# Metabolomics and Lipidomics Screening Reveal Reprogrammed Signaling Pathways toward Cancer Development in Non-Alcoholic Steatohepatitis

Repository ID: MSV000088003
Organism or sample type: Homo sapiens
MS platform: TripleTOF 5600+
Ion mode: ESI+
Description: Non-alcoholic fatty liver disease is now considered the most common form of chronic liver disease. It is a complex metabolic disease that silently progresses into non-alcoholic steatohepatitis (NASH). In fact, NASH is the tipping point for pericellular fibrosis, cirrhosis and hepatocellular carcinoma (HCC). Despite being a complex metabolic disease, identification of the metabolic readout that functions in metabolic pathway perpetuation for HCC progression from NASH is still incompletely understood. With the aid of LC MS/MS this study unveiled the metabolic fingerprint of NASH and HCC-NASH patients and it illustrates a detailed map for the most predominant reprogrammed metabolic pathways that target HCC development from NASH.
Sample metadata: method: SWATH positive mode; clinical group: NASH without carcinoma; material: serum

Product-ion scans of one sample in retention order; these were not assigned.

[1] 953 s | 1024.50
- high, > 50 %: 516.132	532.107
- mid, 10–50 %: 416.217	517.145	518.135	533.125	534.110	702.336	1004.620	1004.995	1005.313	1006.507	1009.486	1010.878	1011.630	1012.684	1014.605	1017.903	1018.180	1019.999	1020.312	1021.381

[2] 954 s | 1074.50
- high, > 50 %: 416.211	702.332	1052.332	1055.485	1057.707
- mid, 10–50 %: 840.420	1034.242	1043.549	1048.565	1050.475	1053.548	1054.762	1058.370	1058.533	1060.498	1061.731	1062.041	1064.237	1064.569	1064.904	1069.318	1071.490

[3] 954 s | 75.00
- high, > 50 %: 59.048
- mid, 10–50 %: 69.043
- low, ≤ 10 %: 51.020	53.002	53.038	56.051	60.049	65.037	70.063

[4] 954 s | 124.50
- high, > 50 %: 58.065	118.084
- mid, 10–50 %: 59.049	59.072	65.038	73.063	79.053	119.088	122.093
- low, ≤ 10 %: 55.053	60.056	72.079	77.037	81.069	91.052	102.089	107.071	108.080	114.094	116.067	121.028	121.085

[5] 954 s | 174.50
- high, > 50 %: 149.022	158.154
- mid, 10–50 %: 73.063	84.958	91.053	93.064	105.032	105.068	107.045	130.054	133.063	135.043	136.043	150.023	151.102	156.089	157.084	158.097	162.115	163.038	167.104	170.098

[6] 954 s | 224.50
- high, > 50 %: 149.024
- mid, 10–50 %: 55.055	57.070	69.070	73.065	77.039	91.054	93.070	95.087	129.069	145.101	165.056	177.057	177.126	179.077	205.160	207.171	209.122	217.108	219.173	220.189	222.119

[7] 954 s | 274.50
- high, > 50 %: 149.024
- mid, 10–50 %: 88.077	106.088	150.028	227.201	256.303
- low, ≤ 10 %: 57.071	121.029	205.087	254.211	257.304	270.245

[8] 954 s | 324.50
- high, > 50 %: 279.232	310.236
- mid, 10–50 %: 111.114	112.895	157.104	217.198	249.182	255.174	277.197	297.242	301.140	302.303	307.251	308.201	309.211	311.240	312.328	313.217	314.341	317.117	320.299	321.133

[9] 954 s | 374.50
- high, > 50 %: 353.207	370.292
- mid, 10–50 %: 85.028	105.071	121.100	129.055	135.106	149.022	169.004	203.063	290.249	309.245	323.238	351.198	354.216	358.079	358.291	365.278	367.145	367.247	369.065	371.306

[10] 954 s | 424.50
- high, > 50 %: 119.086	415.213
- mid, 10–50 %: 135.080	409.161	416.211	417.209
- low, ≤ 10 %: 105.069	120.089	147.067	185.118	281.139	365.273	371.254	387.180	401.179	401.231	406.350	409.271	410.162	411.228	419.222	421.249

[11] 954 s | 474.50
- high, > 50 %: 369.066	453.167
- mid, 10–50 %: 169.004	171.001	184.072	304.073	341.017	370.070	371.064	440.329	441.332	454.171	455.167	461.242	468.309	469.311
- low, ≤ 10 %: 381.255	395.045	429.087	445.116	460.269	464.293

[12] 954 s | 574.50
- high, > 50 %: 310.236	311.254	483.117	556.276	557.280	561.315	563.339
- mid, 10–50 %: 312.270	542.186	551.302	552.203	553.185	553.272	554.279	555.286	559.296	560.216	560.311	563.253	564.341	570.059	571.276

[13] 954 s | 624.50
- high, > 50 %: 355.070	610.184	611.185
- mid, 10–50 %: 221.084	266.999	281.055	356.068	357.070	570.057	604.342	605.336	607.403	608.385	609.250	611.303	612.184	612.373	613.182	613.318	616.167	616.458	619.487

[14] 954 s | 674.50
- high, > 50 %: 341.022	355.062	409.164	429.087	430.095	431.090	654.377	657.341
- mid, 10–50 %: 443.311	652.302	652.382	653.356	655.299	657.236	659.376	660.448	661.283	663.375	664.336	665.168	668.478	671.277

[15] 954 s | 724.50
- high, > 50 %: 330.246	425.139	437.195	453.174	562.390	642.418	701.369	703.355	708.419	710.376	712.355	713.369
- mid, 10–50 %: 409.166	570.073	704.462	705.294	709.415	714.408	715.327	720.510	721.347	722.404

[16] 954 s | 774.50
- high, > 50 %: 758.561	759.572
- mid, 10–50 %: 184.072	437.193	453.174	758.235	759.234	760.227	760.584	761.583
- low, ≤ 10 %: 281.050	409.165	410.163	603.416	756.460	759.461	760.388	762.487	764.541	766.076	768.358	770.305

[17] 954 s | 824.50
- high, > 50 %: 425.138	453.168	516.132
- mid, 10–50 %: 184.072	330.245	437.193	454.164	517.136	518.142	532.113	534.095	800.506	802.486	803.390	804.547	806.580	807.559	808.564	818.405	819.435	821.423	822.541

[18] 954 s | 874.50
- high, > 50 %: 437.198	453.170	516.134	532.105	702.370	859.298	860.459	870.543
- mid, 10–50 %: 454.161	544.516	676.390	740.399	852.310	856.290	856.478	857.317	862.130	864.022	866.149	867.317	868.444	872.556

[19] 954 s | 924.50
- high, > 50 %: 416.214	453.164	455.179	516.129	532.108	919.103	920.928
- mid, 10–50 %: 417.222	532.284	556.269	694.366	696.374	750.354	906.255	909.487	910.496	912.202	914.758	917.802	920.318	920.472	922.480

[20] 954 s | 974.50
- high, > 50 %: 120.080	416.213	440.201	506.285	532.113	534.102	570.065	696.384	702.366	740.287	951.518	961.627	964.800	965.545	971.671	972.303
- mid, 10–50 %: 270.141	571.075	708.374	961.460	966.661	972.863

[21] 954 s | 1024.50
- high, > 50 %: 532.107
- mid, 10–50 %: 416.216	516.134	517.156	518.135	532.283	533.105	534.111	535.105	547.290	556.281	702.346	1001.386	1002.117	1005.345	1007.781	1009.774	1012.423	1013.196	1019.310	1021.882	1022.422

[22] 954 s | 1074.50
- high, > 50 %: 416.223	600.161	740.308	1050.676	1051.595	1052.518	1053.588	1055.350	1056.535	1059.446	1060.062	1061.231	1061.711	1062.228	1063.291	1065.080	1065.329	1068.422	1068.791	1069.440	1072.389	1072.818

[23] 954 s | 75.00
- high, > 50 %: 59.049
- mid, 10–50 %: 53.001	61.035	69.043
- low, ≤ 10 %: 51.021	53.036	56.049	60.051	60.079	65.040	72.079	73.065

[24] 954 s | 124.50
- high, > 50 %: 58.065	118.085
- mid, 10–50 %: 59.048	59.071	65.038	73.063	121.027	122.096
- low, ≤ 10 %: 51.023	55.053	67.054	68.975	70.065	72.079	77.038	84.959	86.057	91.052	93.053	100.075	111.087	119.086

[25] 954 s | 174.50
- high, > 50 %: 149.025	158.154
- mid, 10–50 %: 59.051	93.066	102.092	105.035	105.071	112.898	117.062	128.060	133.101	135.045	135.111	152.143	159.088	161.097	162.115	163.038	163.133	164.132	170.097	171.153

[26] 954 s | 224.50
- high, > 50 %: 149.023	205.159
- mid, 10–50 %: 73.065	91.053	93.070	119.048	129.071	131.085	141.001	145.102	158.031	159.068	165.057	173.103	177.057	203.144	207.170	214.255	217.109	219.178	220.184	222.114

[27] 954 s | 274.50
- high, > 50 %: 149.023
- mid, 10–50 %: 106.085	150.025	227.201	256.300
- low, ≤ 10 %: 57.070	70.065	88.075	121.028	201.045	205.087	228.205	251.198	257.213	257.302	270.239	270.274

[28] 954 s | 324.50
- high, > 50 %: 302.305	310.234
- mid, 10–50 %: 59.053	112.894	133.098	199.166	273.185	279.229	287.206	291.191	297.235	301.141	303.304	307.247	311.237	312.324	313.216	314.208	314.338	315.232	317.114	320.297

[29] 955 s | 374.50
- high, > 50 %: 149.023	353.212	370.295
- mid, 10–50 %: 105.069	112.896	121.101	135.105	169.004	203.063	267.004	290.251	305.248	354.214	355.075	356.072	363.247	365.167	365.284	367.161	367.249	371.100	371.299

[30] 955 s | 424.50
- high, > 50 %: 119.087	415.214
- mid, 10–50 %: 120.090	135.081	281.140	387.181	409.170	416.217	417.217
- low, ≤ 10 %: 105.070	295.114	401.176	404.223	407.206	409.288	410.175	411.213	411.280	413.281	414.288	419.231	421.199

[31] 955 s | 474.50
- high, > 50 %: 184.076	369.070	440.335	453.172
- mid, 10–50 %: 169.007	171.004	304.075	341.020	370.071	371.067	441.334	445.125	454.172	455.172	461.235	468.311	469.307
- low, ≤ 10 %: 381.258	395.048	429.091	460.272	464.297

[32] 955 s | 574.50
- high, > 50 %: 310.235	311.257	553.299	556.280	566.376
- mid, 10–50 %: 371.108	483.117	542.192	545.329	551.297	553.198	554.314	555.285	557.275	560.211	561.235	561.310	562.306	569.273	570.059	571.292	571.456

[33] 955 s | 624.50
- high, > 50 %: 355.069	610.179	611.184
- mid, 10–50 %: 221.085	281.058	326.208	356.071	357.071	606.371	609.244	612.182	613.191	614.204	615.312	616.170	616.414	617.167	619.487	620.511
- low, ≤ 10 %: 267.001	415.042	609.376

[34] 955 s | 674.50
- high, > 50 %: 341.018	355.078	409.165	429.087	430.090	651.313	652.330	653.424	654.359	655.303	657.332	658.251	658.420	659.298	659.393	660.254	671.327
- mid, 10–50 %: 443.323	650.398	660.337	665.348	669.336

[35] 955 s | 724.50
- high, > 50 %: 330.247	425.135	437.190	453.169	595.370	703.412	704.464	705.353	708.398	710.453	720.397
- mid, 10–50 %: 184.075	562.385	563.394	687.444	701.267	701.347	705.129	711.409	714.417	716.342	722.474

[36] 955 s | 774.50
- high, > 50 %: 758.569	759.575
- mid, 10–50 %: 184.073	756.492	758.227	759.213	760.574	761.604
- low, ≤ 10 %: 409.161	425.143	437.191	453.169	737.450	752.370	756.102	757.334	758.390	759.403	760.226	767.342	770.528	772.502

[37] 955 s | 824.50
- high, > 50 %: 453.167	516.129	818.428	820.504	822.549
- mid, 10–50 %: 330.245	425.132	437.197	454.171	532.100	532.279	702.377	804.263	805.047	805.443	806.340	808.611	809.411	811.402	811.591	817.394	822.376

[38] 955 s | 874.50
- high, > 50 %: 416.213	453.169	509.294	516.135	861.488
- mid, 10–50 %: 437.201	549.289	668.516	673.444	676.407	734.390	798.442	853.413	857.325	859.220	864.393	865.130	867.358	870.898	872.043	872.478	874.500

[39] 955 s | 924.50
- high, > 50 %: 416.220	453.166	516.135	532.112	748.367	903.535	907.140	912.959	914.930	922.023
- mid, 10–50 %: 506.280	534.107	684.344	696.398	906.472	908.245	909.405	911.724	913.853	914.468	916.096	919.474

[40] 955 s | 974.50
- high, > 50 %: 120.081	136.077	398.209	416.215	532.102	702.351	951.474	953.206	955.771	958.150	958.765	959.732	964.147	965.491	966.133	966.485	967.403	969.321	969.596	971.629	972.157	972.477

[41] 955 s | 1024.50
- high, > 50 %: 516.134	532.105
- mid, 10–50 %: 416.213	518.136	532.272	533.109	534.102	535.106	544.275	702.335	740.306	944.449	1002.448	1004.321	1006.501	1008.137	1010.894	1011.379	1012.356	1013.711	1015.613	1020.355

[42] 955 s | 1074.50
- high, > 50 %: 416.213	570.062	702.329
- mid, 10–50 %: 288.155	417.215	516.121	544.280	556.272	740.315	978.155	1052.856	1052.974	1053.552	1054.545	1054.662	1066.202	1067.810	1068.032	1068.537	1069.728	1071.011

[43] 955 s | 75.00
- high, > 50 %: 59.049
- mid, 10–50 %: 60.051	61.028	69.045
- low, ≤ 10 %: 53.005	53.038	63.023	65.036	68.050	70.044

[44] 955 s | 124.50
- high, > 50 %: 58.065	118.087
- mid, 10–50 %: 59.049	59.074	65.039	72.080	77.039	91.053	107.074	121.032	122.096
- low, ≤ 10 %: 56.049	60.044	73.067	93.058	106.067	108.080	109.013	114.093	119.090	121.081	122.033

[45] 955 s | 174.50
- high, > 50 %: 149.023	158.155
- mid, 10–50 %: 55.055	73.064	93.068	102.093	105.073	107.048	125.097	129.070	130.074	133.069	133.102	135.048	136.071	143.076	157.094	160.089	162.112	163.040	169.083	170.098

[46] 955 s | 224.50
- high, > 50 %: 149.023	205.158
- mid, 10–50 %: 77.038	93.070	95.084	105.071	121.064	133.098	141.001	145.099	159.066	165.056	173.081	203.068	206.162	207.166	209.145	214.088	214.252	217.107	219.174	220.180

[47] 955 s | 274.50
- high, > 50 %: 149.023
- mid, 10–50 %: 106.087	150.027	227.201	256.302
- low, ≤ 10 %: 57.070	88.076	121.028	205.086

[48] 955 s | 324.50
- high, > 50 %: 302.307
- mid, 10–50 %: 112.897	279.234	301.136	303.310	307.247	310.236	311.229	312.324	313.224	314.350	317.117	320.284
- low, ≤ 10 %: 59.056	98.988	159.115	193.200	249.186	259.173	267.194	295.230	313.327

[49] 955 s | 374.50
- high, > 50 %: 149.025	353.209	370.295
- mid, 10–50 %: 85.028	105.071	121.101	129.059	135.107	169.005	203.062	309.238	351.191	353.116	354.230	355.188	361.239	365.184	365.276	366.281	367.252	369.072	371.301

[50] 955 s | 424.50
- high, > 50 %: 119.085	415.211
- mid, 10–50 %: 120.089	135.080	281.138	387.184	409.161	410.170	416.217	417.213
- low, ≤ 10 %: 105.069	112.896	129.054	147.065	185.120	221.081	351.253	401.169	405.245	406.355	407.225	414.305

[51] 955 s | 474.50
- high, > 50 %: 184.073	369.066	440.330	453.167
- mid, 10–50 %: 169.005	171.002	304.073	341.016	370.067	371.064	395.043	441.330	445.119	454.169	455.168	468.303
- low, ≤ 10 %: 185.089	372.066	381.253	461.228	464.298	469.308

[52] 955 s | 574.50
- high, > 50 %: 556.278
- mid, 10–50 %: 310.233	311.258	483.113	497.204	542.199	552.298	553.211	553.276	555.264	557.289	558.276	559.289	560.206	561.316	562.287	563.325	565.317	567.378	569.290	570.065	571.070

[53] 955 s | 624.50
- high, > 50 %: 355.073	610.184	611.185
- mid, 10–50 %: 221.085	326.203	356.072	357.072	603.301	608.370	609.392	612.180	613.182	613.299	615.337	615.439	616.173	616.442	617.176	617.458	619.166	619.358	619.492

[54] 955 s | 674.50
- high, > 50 %: 341.017	409.160	429.087	430.088	652.328	655.414	662.399	665.387
- mid, 10–50 %: 355.072	443.317	616.158	653.299	655.334	657.301	657.369	660.316	660.453	663.395	664.165	670.404	671.269	672.310

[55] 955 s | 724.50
- high, > 50 %: 330.246	425.135	437.193	562.390	570.049	701.368	702.341	704.474	705.300	707.412	708.404	714.412	720.403	721.394
- mid, 10–50 %: 438.187	595.370	713.372	715.281	716.433	717.243	718.303	718.396

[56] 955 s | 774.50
- high, > 50 %: 758.562
- mid, 10–50 %: 184.071	437.188	453.164	737.453	758.216	759.415	759.569	760.213	760.567	768.335
- low, ≤ 10 %: 281.043	409.157	532.100	751.392	758.483	759.205	761.203	761.512	763.397	769.441	770.303

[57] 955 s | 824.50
- high, > 50 %: 453.173	516.135	806.573	808.572	818.410	820.536
- mid, 10–50 %: 330.248	355.073	425.135	437.195	454.165	570.063	804.539	805.570	810.347	810.619	813.905	814.399	817.393	818.491	821.428	822.552

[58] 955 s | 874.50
- high, > 50 %: 453.168	516.132	861.479
- mid, 10–50 %: 416.211	454.169	455.164	532.097	532.277	542.530	556.279	571.059	734.363	768.490	836.435	838.449	855.471	855.862	857.310	860.444	871.453	871.517	872.479

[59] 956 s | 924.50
- high, > 50 %: 453.167	516.136	532.110	532.279	901.522
- mid, 10–50 %: 416.206	454.167	517.137	518.132	533.109	636.407	810.303	836.361	886.216	904.167	907.264	909.274	910.217	912.700	915.424	921.475	922.009

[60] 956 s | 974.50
- high, > 50 %: 416.215	971.470	972.033	974.495
- mid, 10–50 %: 248.122	417.215	438.206	490.289	532.113	532.282	694.385	953.597	954.542	957.843	959.417	960.472	966.538	968.165	969.316	969.700	970.732	972.662

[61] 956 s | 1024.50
- high, > 50 %: 516.129	532.110	534.101
- mid, 10–50 %: 416.212	518.138	532.278	533.105	556.276	1002.223	1003.604	1005.532	1007.647	1008.584	1009.280	1009.710	1010.179	1010.853	1014.873	1020.068	1020.403	1020.562	1021.976

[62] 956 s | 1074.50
- high, > 50 %: 416.211	702.340	1051.680	1060.084	1064.148	1065.398	1066.929	1070.749
- mid, 10–50 %: 120.082	570.068	1026.377	1050.717	1051.516	1053.583	1055.410	1056.796	1057.073	1060.548	1061.548	1065.652	1067.765	1072.167

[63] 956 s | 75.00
- high, > 50 %: 59.050
- mid, 10–50 %: 69.044
- low, ≤ 10 %: 53.005	53.039	55.057	57.037	57.062	60.053	60.080	61.037	70.065	72.079
